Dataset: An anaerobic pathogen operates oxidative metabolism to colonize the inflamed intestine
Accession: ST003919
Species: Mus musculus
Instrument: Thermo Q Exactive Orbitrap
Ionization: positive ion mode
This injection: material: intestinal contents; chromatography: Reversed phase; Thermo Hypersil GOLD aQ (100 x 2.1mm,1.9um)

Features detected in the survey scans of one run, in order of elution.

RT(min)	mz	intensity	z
13.46	529.294	8.3e5	1
13.54	205.144	1.2e6	1
13.55	74.096	1.7e6	-
13.55	515.315	8.2e5	1
13.56	482.294	4.0e6	1
13.56	464.283	1.4e6	1
13.57	382.154	1.4e6	1
13.58	487.342	2.8e6	1
13.59	297.242	6.8e6	1
13.59	315.253	5.9e6	1
13.59	350.290	4.5e6	1
13.59	279.232	3.8e6	1
13.59	426.321	3.4e6	1
13.59	838.534	1.5e6	1
13.59	391.284	1.3e6	1
13.60	355.263	3.1e6	1
13.60	994.522	2.5e6	1
13.60	118.086	2.4e6	-
13.60	87.081	8.8e5	-
13.61	83.061	2.0e6	-
13.61	413.266	1.2e6	1
13.61	244.191	5.1e6	-
13.61	90.526	8.4e5	-
13.64	226.180	5.1e6	1
13.64	289.249	5.0e6	1
13.64	266.173	1.1e6	1
13.65	118.086	2.5e6	-
13.66	214.180	9.9e5	-
13.68	515.315	2.6e6	1
13.68	480.278	9.3e5	1
13.69	74.096	2.3e6	-
13.73	506.279	1.8e6	1
13.73	246.243	1.4e6	1
13.74	118.086	2.3e6	-
13.75	118.086	2.2e6	-
13.77	74.096	1.7e6	-
13.78	193.159	1.3e6	1
13.81	74.096	1.8e6	-
13.81	118.086	2.4e6	-
13.81	320.243	9.9e5	1
13.84	348.274	6.9e6	1
13.84	376.306	2.7e6	1
13.84	295.227	9.9e5	1
13.85	74.096	1.6e6	-
13.88	118.086	2.5e6	-
13.88	506.348	1.2e6	1
13.88	511.303	1.0e6	1
13.88	489.321	8.6e5	1
13.90	503.337	1.8e6	1
13.90	520.363	2.5e6	1
13.90	353.230	1.9e6	1
13.90	262.238	1.5e6	1
13.90	485.326	8.0e5	1
13.92	427.325	2.1e6	-
13.93	74.096	1.9e6	-
13.93	285.664	1.2e6	-
13.93	337.252	8.9e5	1
13.94	839.564	8.7e6	1
13.94	426.321	7.3e6	-
13.94	409.295	1.6e6	1
13.94	90.841	1.4e6	-
13.94	834.609	1.4e6	1
13.95	472.303	2.3e6	1
13.95	83.061	2.2e6	-
13.95	480.278	1.6e6	1
13.95	87.081	8.6e5	1
13.96	118.086	2.5e6	-
13.97	74.096	2.3e6	-
14.01	74.096	4.6e6	1
14.01	118.086	2.4e6	-
14.03	506.348	1.1e6	1
14.05	379.295	1.2e6	1
14.05	490.291	8.1e5	1
14.07	373.274	5.6e6	1
14.11	118.086	2.5e6	-
14.12	192.138	8.1e5	1
14.12	482.294	1.7e6	1
14.12	464.283	8.7e5	1
14.12	522.286	9.1e5	1
14.13	412.306	8.2e5	1
14.20	74.096	4.3e6	-
14.21	452.337	3.5e6	1
14.21	118.086	2.7e6	-
14.21	353.247	2.5e6	1
14.21	394.226	1.9e6	1
14.21	389.269	4.0e6	1
14.21	371.258	1.7e6	1
14.21	830.578	9.6e5	1
14.23	517.331	1.4e6	1
14.24	83.061	1.9e6	-
14.26	431.277	7.4e6	1
14.26	118.086	2.7e6	1
14.26	837.549	2.3e6	1
14.26	429.261	2.2e6	1
14.26	506.348	9.7e5	1
14.27	379.296	7.2e6	1
14.27	839.564	5.9e6	1
14.27	83.061	2.0e6	-
14.27	355.263	1.8e6	1
14.27	305.175	1.5e6	1
